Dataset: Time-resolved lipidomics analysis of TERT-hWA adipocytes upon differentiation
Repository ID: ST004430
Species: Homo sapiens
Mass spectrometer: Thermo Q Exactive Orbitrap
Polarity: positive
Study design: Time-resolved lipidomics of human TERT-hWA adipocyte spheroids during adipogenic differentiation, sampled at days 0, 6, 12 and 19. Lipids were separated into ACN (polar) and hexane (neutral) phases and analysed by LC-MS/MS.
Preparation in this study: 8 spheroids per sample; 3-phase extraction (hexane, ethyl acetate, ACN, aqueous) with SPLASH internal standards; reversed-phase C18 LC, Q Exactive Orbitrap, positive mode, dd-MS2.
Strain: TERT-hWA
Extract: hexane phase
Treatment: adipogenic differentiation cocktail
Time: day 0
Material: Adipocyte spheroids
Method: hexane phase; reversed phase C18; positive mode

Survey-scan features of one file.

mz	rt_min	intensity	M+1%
288.2172	21.24	4.9e4	-
277.1781	21.24	4.7e4	-
841.7266	21.33	1.6e5	50
269.0746	21.33	5.8e4	-
560.5217	21.33	5.6e4	-
352.1032	21.33	5.4e4	-
285.1694	21.33	5.2e4	-
311.2206	21.33	5.0e4	-
709.5164	21.33	4.3e4	-
271.1895	21.37	6.2e4	-
337.1626	21.37	5.1e4	-
379.2529	21.42	5.3e4	-
255.1213	21.46	6.1e4	-
385.1541	21.51	6.6e4	-
456.2305	21.51	5.2e4	-
954.7575	21.51	4.7e4	-
563.3712	21.51	4.5e4	-
350.2178	21.51	4.3e4	-
815.7111	21.55	8.4e4	-
385.2928	21.55	5.2e4	-
560.4237	21.55	5.1e4	-
896.7988	21.60	1.1e5	-
810.7537	21.60	1.1e5	59
947.7475	21.60	7.5e4	73
787.8422	21.60	6.4e4	-
567.8927	21.64	7.1e4	-
334.3318	21.64	5.6e4	-
638.6572	21.64	5.1e4	-
279.1803	21.64	5.1e4	-
368.2926	21.68	5.0e4	-
448.3507	21.73	6.2e4	-
351.1784	21.73	4.4e4	-
563.8224	21.82	4.6e4	-
287.9618	21.86	5.9e4	-
338.2323	21.86	5.4e4	-
321.2409	21.86	5.1e4	-
606.7881	21.86	4.9e4	-
464.2937	21.86	4.9e4	-
319.2846	21.86	4.9e4	-
916.8332	21.91	8.2e4	81
928.8337	21.95	2.0e5	68
921.7900	21.95	6.6e4	-
383.1690	21.95	5.9e4	-
601.4726	21.95	5.4e4	-
265.1050	21.95	4.9e4	-
933.7898	21.99	1.8e5	63
295.9427	21.99	5.1e4	-
392.2286	21.99	4.8e4	-
631.8099	21.99	4.7e4	-
427.2462	21.99	4.6e4	-
346.0321	21.99	4.4e4	-
399.2003	21.99	4.4e4	-
260.1941	22.04	7.0e4	-
288.2255	22.04	5.2e4	-
268.1546	22.04	4.5e4	-
311.1845	22.08	7.8e4	-
309.1678	22.08	6.4e4	-
513.3719	22.08	5.7e4	-
959.8071	22.13	9.1e4	-
481.2850	22.13	8.2e4	-
309.2838	22.13	5.6e4	-
441.2107	22.13	4.6e4	-
555.1773	22.13	4.5e4	-
297.1314	22.17	7.3e4	-
285.9650	22.17	5.7e4	-
420.2601	22.17	5.7e4	-
308.9407	22.17	5.3e4	-
353.1575	22.17	5.1e4	-
272.2225	22.17	5.1e4	-
402.3583	22.17	4.8e4	-
431.9179	22.21	1.2e5	-
295.1157	22.21	7.6e4	-
343.1734	22.21	6.2e4	-
820.7787	22.21	5.6e4	-
337.1627	22.26	5.7e4	-
455.3141	22.26	5.2e4	-
625.8506	22.26	4.8e4	-
571.4355	22.26	4.5e4	-
287.9619	22.30	4.8e4	-
538.1466	22.30	4.3e4	-
454.2935	22.35	8.5e4	-
283.1156	22.35	8.0e4	-
399.2503	22.35	6.6e4	-
258.1704	22.35	5.8e4	-
351.1785	22.35	4.3e4	-
935.8048	22.39	1.4e5	68
281.1364	22.39	6.9e4	-
355.2819	22.39	6.6e4	-
388.2547	22.44	6.5e4	-
397.1840	22.44	6.4e4	-
588.5532	22.44	5.4e4	-
614.8195	22.48	1.6e5	-
366.2643	22.48	7.6e4	-
344.8661	22.53	1.4e5	-
694.8330	22.53	1.0e5	-
264.9287	22.53	9.5e4	-
279.1803	22.53	6.1e4	-
403.2332	22.57	2.0e5	-
558.8579	22.57	1.7e5	-
682.8071	22.57	1.4e5	-
341.0937	22.57	8.8e4	-
362.2275	22.57	8.7e4	-
391.2583	22.57	8.4e4	-
306.2427	22.57	7.6e4	-
407.2795	22.57	7.2e4	-
538.8007	22.57	6.5e4	-
319.2847	22.57	5.8e4	-
606.7878	22.57	5.6e4	-
259.2423	22.62	1.8e5	-
313.2893	22.62	1.7e5	-
429.4094	22.62	1.1e5	-
273.2578	22.62	1.1e5	-
422.2904	22.62	1.0e5	-
477.3331	22.62	1.0e5	-
293.1963	22.62	9.5e4	-
349.2370	22.62	8.9e4	-
263.0819	22.62	8.3e4	-
389.3465	22.62	8.1e4	-
458.3835	22.62	8.1e4	-
665.4614	22.62	7.9e4	-
495.8345	22.62	7.3e4	-
392.2287	22.62	6.7e4	-
295.9428	22.62	6.0e4	-
563.8222	22.62	5.6e4	-
613.1838	22.62	5.6e4	-
300.1139	22.62	4.5e4	-
515.8926	22.66	1.9e5	-
314.2693	22.66	1.9e5	-
658.6525	22.66	1.8e5	-
300.2901	22.66	1.6e5	-
324.2749	22.66	1.5e5	-
679.6277	22.66	1.5e5	-
1025.9909	22.66	1.3e5	-
301.9007	22.66	1.2e5	-
668.6356	22.66	9.8e4	-
379.2531	22.66	9.0e4	-
283.2260	22.66	7.8e4	-
777.8134	22.66	7.6e4	-
391.3111	22.66	7.6e4	-
341.2670	22.66	7.2e4	-
626.2128	22.66	7.2e4	-
286.2381	22.66	7.1e4	-
563.3703	22.66	7.1e4	-
374.3268	22.66	6.7e4	-
439.8726	22.66	6.0e4	-
531.4779	22.66	6.0e4	-
459.3030	22.71	1.9e5	30
319.2248	22.71	1.8e5	-
480.8414	22.71	1.6e5	-
386.1518	22.71	1.6e5	-
626.8453	22.71	1.4e5	-
433.3318	22.71	1.3e5	-
344.1049	22.71	1.3e5	-
548.8292	22.71	1.3e5	-
928.8336	22.71	1.3e5	-
268.2122	22.71	1.3e5	-
286.9076	22.71	1.2e5	-
641.8387	22.71	1.1e5	-
651.8676	22.71	1.0e5	-
719.8550	22.71	8.7e4	-
752.7917	22.71	7.7e4	-
391.2636	22.71	6.4e4	-
355.2892	22.71	6.1e4	-
560.5218	22.71	5.9e4	-
405.2643	22.71	5.9e4	-
631.8097	22.71	5.6e4	-
300.2538	22.71	5.4e4	-
838.8394	22.75	1.8e5	-
709.8261	22.75	8.5e4	-
604.7909	22.75	6.3e4	-
311.2949	22.75	5.6e4	-
332.9158	22.75	5.0e4	-
750.7945	22.80	1.2e5	-
616.8165	22.80	1.2e5	-
499.9055	22.80	9.5e4	-
261.1313	22.80	7.1e4	-
429.3196	22.80	6.1e4	-
315.1500	22.80	5.8e4	-
406.2809	22.80	5.6e4	-
321.2409	22.80	5.4e4	-
283.1756	22.80	5.2e4	-
538.1460	22.80	4.9e4	-
371.1012	22.80	4.8e4	-
583.8799	22.84	1.4e5	-
896.7988	22.84	9.6e4	-
560.4238	22.84	6.2e4	-
925.7642	22.84	5.9e4	-
262.0506	22.84	5.0e4	-
886.7695	22.89	6.4e4	-
899.7476	22.93	1.5e5	54
555.4667	22.93	5.5e4	-
954.7570	22.98	5.0e4	-
305.2457	23.02	7.1e4	-
538.1641	23.02	5.5e4	-
497.3983	23.02	5.5e4	-
385.2928	23.02	5.3e4	-
381.3415	23.02	5.2e4	-
300.1810	23.02	5.0e4	-
402.3583	23.02	4.5e4	-
383.3315	23.07	1.1e5	-
272.2225	23.07	6.6e4	-
577.5396	23.11	8.0e4	-
918.8491	23.11	8.0e4	-
820.7790	23.11	5.2e4	-
357.2038	23.11	5.0e4	-
489.8771	23.11	4.3e4	-
358.2510	23.15	5.5e4	-
536.8036	23.20	7.4e4	-
353.1941	23.20	4.9e4	-
498.4009	23.24	5.5e4	-
405.2642	23.24	4.9e4	-
353.9013	23.24	4.3e4	-
828.8116	23.29	1.4e5	-
563.8226	23.29	5.9e4	-
274.1716	23.29	5.4e4	-
297.2793	23.29	5.4e4	-
372.1365	23.33	6.2e4	-
273.1391	23.33	5.1e4	-
892.8341	23.38	1.2e5	50
897.7904	23.38	1.1e5	87
613.1840	23.42	5.6e4	-
672.7786	23.46	5.9e4	-
310.2006	23.46	4.9e4	-
252.0509	23.46	4.7e4	-
272.2589	23.46	4.7e4	-
430.2443	23.51	1.7e5	-
414.1837	23.51	9.8e4	-
287.9620	23.51	6.4e4	-
932.8663	23.55	1.3e5	57
427.2463	23.55	5.8e4	-
937.8211	23.60	9.3e4	54
325.2212	23.60	6.4e4	-
253.1052	23.60	4.8e4	-
336.2384	23.60	4.1e4	-
464.2937	23.64	6.4e4	-
585.4776	23.64	5.9e4	-
283.1756	23.64	5.8e4	-
344.0353	23.64	4.5e4	-
708.5132	23.68	6.0e4	-
463.1319	23.68	5.2e4	-
289.1416	23.68	4.6e4	-
330.2642	23.68	4.5e4	-
352.1033	23.73	5.8e4	-
556.9444	23.73	5.5e4	-
316.2123	23.73	4.9e4	-
283.9733	23.73	4.6e4	-
462.1474	23.77	6.3e4	-
555.1776	23.77	5.0e4	-
267.2321	23.82	4.9e4	-
322.2230	23.82	4.9e4	-
387.1362	23.82	4.5e4	-
341.1947	23.86	7.8e4	-
309.2840	23.86	5.3e4	-
327.3821	23.95	5.8e4	-
274.1715	23.95	5.7e4	-
329.2304	23.95	5.5e4	-
441.2108	23.95	4.6e4	-
346.0321	23.95	4.6e4	-
258.2069	23.95	4.5e4	-
296.2073	23.95	4.1e4	-
257.2116	23.95	4.0e4	-
439.8726	23.99	5.5e4	-
286.1654	23.99	4.9e4	-
379.2533	24.04	5.7e4	-
290.2774	24.04	4.9e4	-
380.2286	24.04	4.9e4	-
341.2673	24.04	4.6e4	-
787.8424	24.08	5.8e4	-
646.4602	24.08	5.0e4	-
635.8804	24.08	4.7e4	-
560.4239	24.13	4.8e4	-
880.8342	24.17	1.5e5	64
885.7906	24.17	1.3e5	-
321.2059	24.17	5.8e4	-
326.2545	24.17	4.9e4	-
631.8099	24.17	4.8e4	-
353.2304	24.21	5.2e4	-
357.2039	24.21	5.1e4	-
310.2006	24.21	4.8e4	-
291.1570	24.21	4.7e4	-
375.2144	24.30	4.4e4	-
300.2171	24.35	5.8e4	-
378.3218	24.35	5.2e4	-
253.1052	24.35	5.1e4	-
538.1642	24.39	6.1e4	-
334.3320	24.39	5.2e4	-
307.1892	24.39	4.0e4	-
588.5533	24.43	6.0e4	-
359.8594	24.43	5.2e4	-
478.9276	24.43	4.7e4	-
407.2798	24.43	4.7e4	-
659.5144	24.48	4.5e4	-
405.2643	24.52	5.2e4	-
365.1942	24.57	5.2e4	-
341.2674	24.57	4.2e4	-
272.2589	24.61	5.3e4	-
332.9160	24.61	4.6e4	-
276.1447	24.61	4.5e4	-
601.4724	24.66	5.6e4	-
974.8159	24.66	5.4e4	-
358.2509	24.66	5.1e4	-
288.2173	24.70	5.9e4	-
374.3271	24.70	4.9e4	-
406.2809	24.70	4.8e4	-
457.3506	24.70	4.4e4	-
355.1734	24.75	5.2e4	-
514.8768	24.75	5.1e4	-
295.9427	24.75	5.0e4	-
283.9734	24.75	4.2e4	-
525.3012	24.79	5.5e4	-
316.2122	24.79	5.0e4	-
321.2059	24.83	6.1e4	-
271.0332	24.83	5.6e4	-
346.0322	24.83	5.4e4	-
385.2928	24.83	4.4e4	-
300.1139	24.83	4.3e4	-
335.1749	24.88	9.3e4	-
886.7678	24.88	6.3e4	-
375.2142	24.88	5.1e4	-
319.2848	24.88	4.8e4	-
380.2285	24.88	4.7e4	-
371.8853	24.88	4.6e4	-
820.7795	24.93	5.5e4	-
429.3197	24.97	6.3e4	-
478.9276	24.97	5.5e4	-
329.2305	24.97	5.1e4	-
307.1521	24.97	4.9e4	-
297.2057	24.97	4.8e4	-
688.5220	24.97	4.6e4	-
309.2839	25.01	6.1e4	-
571.4364	25.01	5.1e4	-
252.0508	25.01	5.1e4	-
304.2124	25.01	5.0e4	-
257.1750	25.01	4.9e4	-
391.2583	25.01	4.9e4	-
420.2602	25.06	5.5e4	-
339.1785	25.10	5.5e4	-
322.2957	25.10	5.3e4	-
258.2069	25.10	4.9e4	-
287.1476	25.10	4.4e4	-
906.8251	25.15	7.4e4	-
263.0819	25.15	5.2e4	-
289.1777	25.15	5.0e4	-
588.5532	25.15	4.9e4	-
399.1787	25.19	6.7e4	-
369.2977	25.19	5.7e4	-
481.2849	25.23	8.9e4	-
269.0746	25.23	6.5e4	-
601.4723	25.23	5.5e4	-
680.8674	25.28	6.5e4	-
670.8382	25.28	5.4e4	-
488.9564	25.32	7.9e4	-
833.2428	25.32	5.2e4	-
310.9134	25.41	5.5e4	-
311.2948	25.41	5.2e4	-
352.1032	25.41	4.7e4	-
399.2501	25.45	6.8e4	-
297.2793	25.45	6.8e4	-
279.1939	25.45	4.8e4	-
365.1936	25.45	4.7e4	-
355.1733	25.45	4.6e4	-
344.0351	25.50	5.6e4	-
371.8850	25.50	4.6e4	-
252.0508	25.54	4.9e4	-
555.4665	25.54	4.5e4	-
374.3270	25.59	6.0e4	-
391.3111	25.59	4.5e4	-
588.5532	25.68	4.6e4	-
402.3582	25.72	5.7e4	-
478.9275	25.72	5.5e4	-
833.2431	25.72	5.0e4	-
594.6025	25.76	5.5e4	-
787.8423	25.81	4.8e4	-
456.2304	25.85	6.1e4	-
327.3820	25.90	5.6e4	-
273.1391	25.90	5.0e4	-
477.9062	25.90	4.9e4	-
585.4496	25.90	4.7e4	-
300.1811	25.94	6.9e4	-
346.0321	25.94	4.6e4	-
344.1861	25.94	4.4e4	-
365.3462	25.94	4.3e4	-
560.4239	25.98	5.7e4	-
300.2171	25.98	4.9e4	-
300.2538	25.98	4.8e4	-
427.2462	25.98	4.7e4	-
267.2320	26.03	5.6e4	-
670.8381	26.07	6.1e4	-
777.8135	26.07	5.1e4	-
571.4375	26.07	4.6e4	-
385.2929	26.07	4.0e4	-
638.6571	26.12	5.6e4	-
291.1569	26.12	4.7e4	-
330.1913	26.12	4.5e4	-
364.1756	26.16	4.5e4	-
329.2109	26.21	5.5e4	-
429.3196	26.21	5.0e4	-
606.7883	26.21	4.8e4	-
371.8851	26.25	5.5e4	-
420.9687	26.30	9.6e4	-
